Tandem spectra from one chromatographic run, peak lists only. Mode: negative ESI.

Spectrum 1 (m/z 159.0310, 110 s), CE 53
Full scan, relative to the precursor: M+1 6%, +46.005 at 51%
(138.639, 225)|(115.042, 386)|(89.582, 154)|(85.030, 332)|(59.014, 999)|(54.104, 168)

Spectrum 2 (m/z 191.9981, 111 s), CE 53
(114.058, 53)|(91.990, 41)|(80.966, 999)|(56.983, 19)

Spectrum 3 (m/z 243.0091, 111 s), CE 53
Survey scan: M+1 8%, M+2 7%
(233.218, 908)|(142.485, 999)|(122.681, 797)|(104.419, 810)|(81.182, 783)|(71.869, 730)
(71.014, 779)|(64.187, 704)|(60.353, 719)|(55.879, 875)

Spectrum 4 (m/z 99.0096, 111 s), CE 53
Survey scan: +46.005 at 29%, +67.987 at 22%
(99.010, 746)|(91.994, 435)|(91.989, 526)|(81.990, 343)|(74.057, 300)|(71.014, 999)
(61.969, 302)

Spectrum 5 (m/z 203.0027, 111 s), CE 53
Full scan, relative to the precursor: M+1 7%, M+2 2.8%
(203.003, 160)|(123.047, 311)|(121.031, 559)|(96.961, 326)|(93.035, 999)|(91.991, 73)
(79.957, 135)|(57.910, 55)

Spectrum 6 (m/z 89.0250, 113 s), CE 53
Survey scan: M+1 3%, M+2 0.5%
(89.025, 999)|(87.009, 20)|(71.014, 29)

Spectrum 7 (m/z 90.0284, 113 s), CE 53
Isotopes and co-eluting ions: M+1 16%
(90.028, 999)|(88.334, 19)|(72.017, 25)|(57.087, 16)

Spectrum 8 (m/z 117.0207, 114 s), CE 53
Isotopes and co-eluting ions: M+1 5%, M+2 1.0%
(100.013, 122)|(74.033, 999)|(73.030, 335)|(56.022, 11)

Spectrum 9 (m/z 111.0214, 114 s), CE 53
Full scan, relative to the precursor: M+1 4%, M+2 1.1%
(111.021, 999)|(91.990, 39)|(79.958, 19)|(71.913, 13)|(68.014, 17)|(65.932, 11)
(62.068, 12)|(59.028, 11)

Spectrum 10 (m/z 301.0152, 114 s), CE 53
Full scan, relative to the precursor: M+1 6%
(215.915, 10)|(117.021, 556)|(112.987, 15)|(99.010, 85)|(79.958, 19)|(78.959, 22)
(73.030, 999)|(68.996, 157)

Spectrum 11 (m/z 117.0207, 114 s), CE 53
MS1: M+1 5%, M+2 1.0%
(101.014, 109)|(99.010, 46)|(91.990, 34)|(91.075, 17)|(75.034, 878)|(74.033, 96)
(73.030, 999)

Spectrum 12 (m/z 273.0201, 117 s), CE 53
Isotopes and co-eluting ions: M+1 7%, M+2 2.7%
(269.328, 22)|(182.990, 57)|(125.889, 22)|(112.987, 227)|(91.990, 51)|(89.025, 344)
(68.996, 999)

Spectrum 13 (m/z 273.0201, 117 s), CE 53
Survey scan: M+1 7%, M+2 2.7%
(252.248, 86)|(194.083, 999)|(123.047, 600)|(122.039, 241)|(109.146, 82)|(95.051, 130)
(91.991, 364)|(79.958, 337)|(68.996, 281)|(58.030, 220)

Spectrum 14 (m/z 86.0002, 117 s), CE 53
(86.000, 999)|(75.347, 49)|(57.070, 44)|(56.879, 45)|(56.209, 41)

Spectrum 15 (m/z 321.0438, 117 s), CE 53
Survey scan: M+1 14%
(129.761, 59)|(117.021, 530)|(99.010, 77)|(82.125, 58)|(81.807, 55)|(73.030, 999)
(58.218, 49)|(55.328, 55)|(53.133, 62)|(52.242, 48)

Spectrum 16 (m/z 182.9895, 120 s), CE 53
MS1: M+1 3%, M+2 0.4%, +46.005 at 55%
(112.987, 259)|(68.996, 999)

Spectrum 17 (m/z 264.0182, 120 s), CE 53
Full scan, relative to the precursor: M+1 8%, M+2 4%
(57.976, 999)

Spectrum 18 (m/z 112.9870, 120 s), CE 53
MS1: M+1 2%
(112.987, 40)|(68.996, 999)

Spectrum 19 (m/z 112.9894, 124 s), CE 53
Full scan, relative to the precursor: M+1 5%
(112.988, 42)|(95.953, 11)|(72.993, 30)|(68.996, 999)

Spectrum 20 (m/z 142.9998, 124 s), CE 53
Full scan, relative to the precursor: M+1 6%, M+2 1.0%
(127.005, 833)|(115.922, 572)|(115.005, 634)|(99.927, 453)|(99.010, 720)|(87.009, 999)
(72.993, 592)|(71.014, 739)|(59.014, 868)|(55.019, 397)

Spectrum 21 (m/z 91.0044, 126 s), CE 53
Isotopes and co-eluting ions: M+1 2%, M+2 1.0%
(60.451, 999)|(56.881, 914)|(50.515, 997)

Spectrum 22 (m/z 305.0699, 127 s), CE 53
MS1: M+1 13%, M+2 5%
(305.070, 185)|(263.010, 14)|(225.113, 35)|(207.104, 17)|(96.961, 999)|(91.991, 33)
(79.958, 243)|(74.097, 12)|(59.014, 234)|(50.032, 12)

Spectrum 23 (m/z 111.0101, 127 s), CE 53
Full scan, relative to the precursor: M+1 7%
(111.010, 293)|(84.022, 106)|(83.014, 999)|(55.019, 317)

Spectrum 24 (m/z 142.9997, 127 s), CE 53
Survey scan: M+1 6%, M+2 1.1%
(126.983, 538)|(123.032, 567)|(91.992, 999)|(54.007, 455)

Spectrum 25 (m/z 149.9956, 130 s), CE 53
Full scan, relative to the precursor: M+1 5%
(149.996, 999)|(114.307, 232)|(106.006, 449)|(73.227, 206)|(68.773, 217)|(64.522, 178)
(62.663, 188)|(58.748, 231)|(53.911, 200)

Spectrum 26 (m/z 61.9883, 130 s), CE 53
(61.988, 999)

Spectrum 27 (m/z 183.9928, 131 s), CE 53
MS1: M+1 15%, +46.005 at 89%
(146.057, 53)|(131.918, 50)|(113.990, 196)|(112.987, 125)|(91.992, 101)|(84.048, 42)
(69.999, 516)|(68.996, 999)

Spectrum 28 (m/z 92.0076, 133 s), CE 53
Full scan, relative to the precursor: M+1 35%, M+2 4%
(89.848, 999)

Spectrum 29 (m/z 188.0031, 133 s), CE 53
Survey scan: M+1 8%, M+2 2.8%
(188.003, 141)|(118.863, 22)|(108.047, 999)|(107.039, 312)|(104.143, 22)|(79.958, 925)
(69.926, 19)

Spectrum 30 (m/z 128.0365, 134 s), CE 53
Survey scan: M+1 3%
(128.037, 999)|(82.947, 213)|(78.100, 237)|(63.954, 246)

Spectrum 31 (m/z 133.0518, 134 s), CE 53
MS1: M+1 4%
(129.888, 55)|(92.026, 89)|(89.025, 999)|(65.015, 41)

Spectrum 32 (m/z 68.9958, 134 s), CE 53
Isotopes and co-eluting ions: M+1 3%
(59.717, 999)|(56.772, 889)|(56.293, 853)|(56.290, 860)|(54.695, 869)|(53.330, 993)
(50.049, 911)

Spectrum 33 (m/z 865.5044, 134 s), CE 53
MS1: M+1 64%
(865.510, 999)|(724.996, 92)|(666.804, 94)|(428.762, 82)|(259.000, 83)|(249.217, 75)
(140.099, 79)|(91.991, 563)|(78.959, 986)

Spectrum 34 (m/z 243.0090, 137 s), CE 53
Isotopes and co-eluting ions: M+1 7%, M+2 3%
(199.234, 492)|(173.010, 571)|(143.000, 881)|(112.990, 999)|(71.014, 592)|(59.014, 787)

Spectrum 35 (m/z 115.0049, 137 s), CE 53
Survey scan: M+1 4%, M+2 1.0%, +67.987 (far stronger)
(115.006, 808)|(87.010, 183)|(71.014, 999)

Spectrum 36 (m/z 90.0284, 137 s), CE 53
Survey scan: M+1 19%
(90.028, 999)|(73.910, 37)|(73.023, 35)|(68.987, 35)

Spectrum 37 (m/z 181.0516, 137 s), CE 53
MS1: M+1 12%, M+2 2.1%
(181.052, 662)|(163.042, 720)|(135.047, 999)|(134.040, 878)|(119.052, 507)|(80.966, 298)
(79.958, 400)|(72.993, 651)|(63.963, 494)|(57.976, 262)

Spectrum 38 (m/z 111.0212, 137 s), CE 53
(111.022, 999)|(106.094, 148)|(83.014, 465)|(55.019, 200)|(53.045, 135)

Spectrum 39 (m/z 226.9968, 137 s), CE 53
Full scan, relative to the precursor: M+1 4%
(215.570, 573)|(209.957, 834)|(201.638, 617)|(112.990, 999)|(86.580, 555)|(79.302, 468)
(72.245, 447)|(71.014, 821)

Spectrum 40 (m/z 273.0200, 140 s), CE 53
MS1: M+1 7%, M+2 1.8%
(129.167, 27)|(112.987, 162)|(90.036, 28)|(89.025, 252)|(68.996, 999)

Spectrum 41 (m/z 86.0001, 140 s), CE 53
(86.000, 999)|(78.539, 48)|(66.188, 43)|(60.499, 43)|(60.234, 46)|(60.147, 42)
(59.328, 47)|(57.867, 46)

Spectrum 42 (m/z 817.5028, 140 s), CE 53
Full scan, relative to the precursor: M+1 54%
(817.505, 999)|(814.570, 34)|(279.233, 211)|(155.987, 27)|(152.997, 46)|(140.165, 28)
(124.872, 27)|(91.991, 29)|(78.959, 954)|(59.014, 85)

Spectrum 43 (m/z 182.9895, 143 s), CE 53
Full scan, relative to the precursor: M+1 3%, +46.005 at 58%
(112.987, 252)|(68.996, 999)

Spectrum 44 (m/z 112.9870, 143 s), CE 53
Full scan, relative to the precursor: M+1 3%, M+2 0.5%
(112.987, 36)|(91.989, 15)|(68.996, 999)

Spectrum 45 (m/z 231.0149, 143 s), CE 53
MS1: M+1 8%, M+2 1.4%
(224.963, 52)|(153.097, 53)|(116.009, 252)|(115.005, 300)|(99.927, 71)|(91.991, 278)
(80.966, 999)|(79.958, 271)|(72.017, 124)|(71.014, 334)

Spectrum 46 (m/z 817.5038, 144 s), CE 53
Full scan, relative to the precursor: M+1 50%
(780.175, 68)|(665.347, 59)|(463.819, 56)|(279.234, 150)|(203.076, 57)|(199.808, 69)
(163.836, 55)|(91.992, 423)|(90.949, 53)|(78.959, 999)

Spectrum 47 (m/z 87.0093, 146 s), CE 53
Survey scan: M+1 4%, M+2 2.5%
(87.009, 999)|(83.995, 106)|(82.102, 84)|(78.525, 83)|(78.151, 85)|(73.873, 106)
(63.287, 89)|(57.344, 109)

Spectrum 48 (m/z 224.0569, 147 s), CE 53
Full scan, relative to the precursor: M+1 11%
(206.047, 38)|(188.036, 93)|(164.036, 39)|(162.058, 98)|(144.047, 84)|(134.026, 160)
(118.031, 338)|(108.047, 999)|(107.039, 249)|(90.036, 39)

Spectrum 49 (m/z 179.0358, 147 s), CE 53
(179.037, 93)|(135.046, 599)|(134.039, 280)|(99.010, 53)|(91.996, 82)|(91.989, 261)
(89.041, 79)|(84.991, 52)|(80.966, 999)|(79.958, 294)

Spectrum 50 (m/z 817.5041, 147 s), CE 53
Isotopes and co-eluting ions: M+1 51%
(780.334, 158)|(560.657, 127)|(281.248, 267)|(255.878, 102)|(202.919, 95)|(91.989, 297)
(78.959, 999)|(78.012, 95)|(59.014, 86)

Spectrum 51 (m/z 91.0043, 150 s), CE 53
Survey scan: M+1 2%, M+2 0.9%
(83.740, 867)|(80.914, 999)|(78.689, 875)|(77.641, 876)|(61.632, 884)

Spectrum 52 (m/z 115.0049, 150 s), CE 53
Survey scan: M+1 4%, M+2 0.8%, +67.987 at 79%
(99.926, 12)|(99.010, 90)|(91.992, 25)|(73.030, 999)|(71.050, 10)|(55.019, 12)

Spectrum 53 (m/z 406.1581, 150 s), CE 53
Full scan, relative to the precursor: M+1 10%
(343.164, 179)|(297.364, 38)|(276.187, 35)|(129.069, 45)|(115.090, 38)|(91.991, 93)
(88.041, 287)|(87.058, 111)|(79.958, 34)|(61.988, 999)

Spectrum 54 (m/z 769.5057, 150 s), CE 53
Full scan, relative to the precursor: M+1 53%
(769.506, 848)|(279.233, 719)|(184.941, 130)|(91.990, 158)|(82.106, 114)|(78.959, 999)

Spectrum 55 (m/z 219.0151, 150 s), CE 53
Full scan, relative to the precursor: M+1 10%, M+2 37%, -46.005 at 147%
(111.092, 627)|(91.993, 936)|(68.996, 999)|(56.988, 500)

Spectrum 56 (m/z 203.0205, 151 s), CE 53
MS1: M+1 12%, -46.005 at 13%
(185.585, 714)|(137.246, 817)|(113.788, 743)|(91.990, 999)|(90.422, 687)|(89.773, 801)
(74.417, 702)|(71.184, 638)|(64.540, 682)

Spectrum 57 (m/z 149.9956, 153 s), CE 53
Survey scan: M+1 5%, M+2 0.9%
(149.996, 999)|(107.195, 184)|(106.006, 365)|(75.968, 168)|(53.672, 166)|(52.301, 143)
(50.728, 200)

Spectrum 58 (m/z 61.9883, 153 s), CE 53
(61.988, 999)

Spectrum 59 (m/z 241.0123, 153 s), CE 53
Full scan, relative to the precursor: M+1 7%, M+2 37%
(173.011, 434)|(143.000, 599)|(112.990, 999)|(91.993, 455)|(71.014, 366)|(59.924, 306)
(59.014, 477)

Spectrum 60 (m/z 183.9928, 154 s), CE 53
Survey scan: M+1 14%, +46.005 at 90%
(140.851, 53)|(125.999, 68)|(113.990, 161)|(112.987, 119)|(109.006, 49)|(91.995, 62)
(91.990, 233)|(84.005, 54)|(69.999, 487)|(68.996, 999)

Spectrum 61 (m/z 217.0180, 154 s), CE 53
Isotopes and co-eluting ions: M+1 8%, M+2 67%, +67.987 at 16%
(217.018, 276)|(137.062, 999)|(119.051, 282)|(119.044, 51)|(109.872, 52)|(107.052, 81)
(106.044, 155)|(93.036, 105)|(91.990, 72)|(79.958, 323)

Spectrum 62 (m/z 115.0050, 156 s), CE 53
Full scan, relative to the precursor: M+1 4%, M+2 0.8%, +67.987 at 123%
(99.927, 16)|(99.010, 81)|(73.030, 999)|(55.019, 10)

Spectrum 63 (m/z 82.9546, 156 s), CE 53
(82.955, 999)|(66.959, 153)|(50.964, 6)

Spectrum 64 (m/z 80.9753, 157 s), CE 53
(53.307, 999)

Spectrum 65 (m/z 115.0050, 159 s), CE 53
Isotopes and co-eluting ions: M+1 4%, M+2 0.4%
(115.005, 201)|(112.048, 35)|(102.487, 37)|(71.014, 999)

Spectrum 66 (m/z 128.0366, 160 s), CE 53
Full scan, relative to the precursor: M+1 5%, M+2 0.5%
(128.037, 999)|(96.840, 11)|(82.030, 33)|(76.023, 11)

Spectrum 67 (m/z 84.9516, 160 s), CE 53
(84.952, 999)|(68.956, 166)|(52.961, 12)

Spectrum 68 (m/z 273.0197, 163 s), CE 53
(193.051, 606)|(178.028, 626)|(149.062, 189)|(137.026, 131)|(134.039, 999)|(133.031, 626)
(96.961, 137)|(89.025, 70)|(79.958, 97)|(68.996, 216)

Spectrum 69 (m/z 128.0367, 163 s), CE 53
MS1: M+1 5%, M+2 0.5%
(109.963, 123)|(84.944, 999)|(54.031, 106)|(51.920, 104)

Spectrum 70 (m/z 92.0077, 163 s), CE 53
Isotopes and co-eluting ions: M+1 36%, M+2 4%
(77.040, 822)|(67.759, 999)|(50.326, 724)

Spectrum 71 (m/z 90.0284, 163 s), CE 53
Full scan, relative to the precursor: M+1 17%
(90.029, 999)|(51.525, 57)

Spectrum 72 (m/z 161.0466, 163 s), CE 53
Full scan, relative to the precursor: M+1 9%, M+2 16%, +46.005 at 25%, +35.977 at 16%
(161.048, 447)|(101.025, 562)|(99.046, 642)|(91.991, 999)|(59.014, 614)

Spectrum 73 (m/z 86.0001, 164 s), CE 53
(86.000, 999)|(77.462, 64)|(71.010, 53)|(59.604, 55)|(58.316, 58)|(57.716, 49)

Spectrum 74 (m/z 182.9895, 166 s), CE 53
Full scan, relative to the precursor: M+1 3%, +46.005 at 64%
(112.987, 244)|(68.996, 999)

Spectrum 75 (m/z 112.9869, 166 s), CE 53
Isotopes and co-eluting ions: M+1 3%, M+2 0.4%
(112.987, 35)|(68.996, 999)

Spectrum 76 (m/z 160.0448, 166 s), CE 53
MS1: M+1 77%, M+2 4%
(91.989, 999)|(75.340, 599)

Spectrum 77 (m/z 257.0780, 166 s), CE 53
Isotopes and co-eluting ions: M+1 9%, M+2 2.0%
(240.860, 94)|(218.229, 78)|(140.156, 75)|(128.037, 999)|(103.960, 67)|(91.991, 212)
(60.076, 64)

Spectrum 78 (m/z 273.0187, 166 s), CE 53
(193.051, 563)|(178.028, 692)|(149.062, 191)|(137.026, 95)|(134.039, 999)|(133.031, 672)
(96.961, 144)|(89.025, 134)|(79.958, 105)|(68.996, 349)

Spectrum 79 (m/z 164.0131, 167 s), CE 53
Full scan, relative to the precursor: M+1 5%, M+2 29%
(160.759, 117)|(128.037, 999)|(99.664, 143)|(67.558, 115)|(63.631, 133)|(56.691, 101)

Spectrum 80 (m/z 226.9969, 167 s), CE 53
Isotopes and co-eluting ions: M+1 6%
(112.989, 999)|(104.111, 614)|(93.960, 695)|(63.703, 613)

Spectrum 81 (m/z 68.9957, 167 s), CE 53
(57.557, 999)

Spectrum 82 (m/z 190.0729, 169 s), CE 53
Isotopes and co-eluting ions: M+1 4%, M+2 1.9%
(146.048, 999)|(104.942, 406)|(102.058, 616)|(79.958, 703)|(73.053, 416)

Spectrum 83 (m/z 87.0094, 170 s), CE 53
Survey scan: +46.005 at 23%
(87.010, 999)|(66.402, 314)

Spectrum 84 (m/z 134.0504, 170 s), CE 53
(134.051, 999)|(130.119, 238)|(91.993, 320)|(86.077, 211)

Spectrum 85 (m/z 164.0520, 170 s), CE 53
(128.037, 999)|(110.865, 107)|(91.991, 161)|(65.031, 86)

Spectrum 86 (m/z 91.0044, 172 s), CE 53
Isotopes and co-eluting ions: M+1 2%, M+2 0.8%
(57.334, 999)

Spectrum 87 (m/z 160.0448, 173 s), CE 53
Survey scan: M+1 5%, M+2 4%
(143.036, 653)|(117.057, 548)|(71.051, 999)|(67.888, 375)|(64.887, 432)|(60.079, 413)
(59.014, 861)

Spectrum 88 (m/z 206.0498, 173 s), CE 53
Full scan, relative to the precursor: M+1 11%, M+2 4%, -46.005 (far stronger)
(191.073, 212)|(162.058, 253)|(160.045, 999)|(156.237, 226)|(57.161, 204)|(56.244, 187)
(52.812, 165)

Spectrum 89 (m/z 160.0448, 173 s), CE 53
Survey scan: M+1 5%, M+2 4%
(151.133, 499)|(122.206, 532)|(118.694, 518)|(111.201, 532)|(107.734, 503)|(91.993, 999)
(80.937, 509)|(72.600, 490)|(69.320, 507)|(53.112, 480)

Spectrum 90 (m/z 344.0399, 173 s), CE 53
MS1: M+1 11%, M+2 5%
(151.170, 95)|(112.987, 167)|(91.993, 259)|(68.996, 999)|(61.040, 78)

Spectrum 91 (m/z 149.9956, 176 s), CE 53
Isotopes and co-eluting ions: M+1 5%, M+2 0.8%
(149.996, 999)|(106.006, 752)|(91.991, 408)|(79.897, 282)

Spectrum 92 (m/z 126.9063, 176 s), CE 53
(126.906, 999)|(82.947, 53)

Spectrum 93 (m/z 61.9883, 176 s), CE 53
(61.988, 999)

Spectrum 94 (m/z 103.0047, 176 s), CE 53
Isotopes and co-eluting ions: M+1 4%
(100.214, 56)|(91.991, 86)|(78.694, 58)|(77.352, 53)|(59.014, 999)|(58.367, 56)
(50.585, 54)

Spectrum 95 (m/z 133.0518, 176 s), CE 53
(133.052, 274)|(112.987, 189)|(71.014, 229)|(68.996, 999)|(55.055, 83)

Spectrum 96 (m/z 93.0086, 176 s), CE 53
(93.011, 999)|(76.581, 212)|(65.999, 284)|(65.015, 849)

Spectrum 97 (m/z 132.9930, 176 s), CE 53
(112.987, 97)|(71.014, 214)|(68.996, 999)

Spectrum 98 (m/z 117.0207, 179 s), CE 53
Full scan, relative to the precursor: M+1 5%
(117.021, 222)|(101.135, 15)|(99.010, 57)|(73.030, 999)|(63.987, 19)

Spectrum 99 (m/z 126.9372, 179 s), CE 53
(82.947, 999)

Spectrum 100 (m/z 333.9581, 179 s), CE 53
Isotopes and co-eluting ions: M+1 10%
(126.907, 999)|(91.993, 14)

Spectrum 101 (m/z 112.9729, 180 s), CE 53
(112.973, 189)|(97.949, 50)|(82.961, 12)|(81.954, 234)|(68.996, 999)

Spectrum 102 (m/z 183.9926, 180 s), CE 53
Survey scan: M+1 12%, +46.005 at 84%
(113.990, 199)|(91.993, 81)|(71.003, 70)|(69.999, 652)|(68.996, 999)

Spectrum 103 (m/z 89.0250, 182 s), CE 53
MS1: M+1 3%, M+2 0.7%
(89.025, 999)|(87.009, 19)|(71.014, 33)

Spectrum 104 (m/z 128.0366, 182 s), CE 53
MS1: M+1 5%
(128.037, 999)|(102.276, 34)|(96.664, 36)|(92.250, 34)|(89.069, 36)|(87.463, 32)
(75.663, 30)|(72.847, 34)|(71.610, 29)|(56.759, 30)

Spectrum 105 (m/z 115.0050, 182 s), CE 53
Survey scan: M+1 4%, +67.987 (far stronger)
(115.006, 509)|(104.088, 339)|(91.989, 560)|(76.094, 387)|(71.014, 999)|(68.996, 422)

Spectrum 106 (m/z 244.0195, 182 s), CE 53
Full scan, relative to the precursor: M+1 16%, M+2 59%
(206.047, 349)|(188.036, 133)|(162.057, 999)|(160.042, 366)|(147.034, 498)|(134.063, 141)
(132.046, 161)|(120.047, 272)|(118.031, 569)|(99.927, 167)

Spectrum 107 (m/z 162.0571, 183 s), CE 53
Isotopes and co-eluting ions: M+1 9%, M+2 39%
(162.057, 999)|(160.041, 253)|(135.818, 169)|(120.047, 187)|(118.031, 158)|(93.054, 162)
(91.995, 142)|(91.989, 206)

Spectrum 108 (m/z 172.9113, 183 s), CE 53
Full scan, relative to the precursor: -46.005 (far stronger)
(157.685, 65)|(151.840, 69)|(151.362, 73)|(142.252, 62)|(126.907, 999)|(91.990, 217)
(66.819, 56)|(66.434, 57)|(51.191, 61)

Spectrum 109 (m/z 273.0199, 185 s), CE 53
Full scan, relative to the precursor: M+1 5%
(112.987, 165)|(91.992, 136)|(89.025, 351)|(85.102, 71)|(68.996, 999)|(59.083, 55)

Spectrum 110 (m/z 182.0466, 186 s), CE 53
(138.058, 999)|(113.855, 343)|(108.047, 989)|(91.994, 682)|(91.989, 703)|(72.102, 285)
(56.893, 301)

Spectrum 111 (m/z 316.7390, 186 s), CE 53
(316.740, 200)|(192.406, 71)|(126.906, 999)|(115.972, 68)|(104.758, 75)|(75.734, 55)
(73.250, 57)|(60.371, 64)

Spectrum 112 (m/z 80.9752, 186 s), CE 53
(70.627, 999)|(67.911, 978)|(63.798, 933)|(63.746, 899)|(56.675, 965)

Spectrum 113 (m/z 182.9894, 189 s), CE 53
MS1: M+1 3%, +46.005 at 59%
(112.987, 245)|(68.996, 999)

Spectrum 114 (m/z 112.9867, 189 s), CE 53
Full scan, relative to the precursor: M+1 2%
(112.988, 39)|(97.949, 23)|(81.954, 101)|(68.996, 999)

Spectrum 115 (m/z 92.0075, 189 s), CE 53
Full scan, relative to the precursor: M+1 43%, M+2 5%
(83.880, 999)|(74.942, 999)|(60.902, 923)

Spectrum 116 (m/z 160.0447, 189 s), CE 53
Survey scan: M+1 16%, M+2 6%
(156.045, 501)|(135.654, 495)|(91.993, 999)|(70.312, 490)|(67.241, 451)|(66.585, 439)
(58.967, 406)

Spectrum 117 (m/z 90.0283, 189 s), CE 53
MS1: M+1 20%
(90.029, 999)|(82.476, 87)|(68.719, 94)|(57.264, 78)

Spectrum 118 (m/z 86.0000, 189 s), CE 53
(86.000, 999)|(78.816, 94)

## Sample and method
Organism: Mus musculus
Mass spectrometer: Thermo Q Exactive Orbitrap
Study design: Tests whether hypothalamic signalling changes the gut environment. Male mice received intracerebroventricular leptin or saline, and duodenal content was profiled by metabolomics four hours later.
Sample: material: duodenum intestinal content; treatment: vehicle (saline); time: 4 h after injection; chromatography: HILIC; Merck SeQuant ZIC-HILIC (150 x 2.1 mm, 5 µm); treatment group: Vehicle
Study: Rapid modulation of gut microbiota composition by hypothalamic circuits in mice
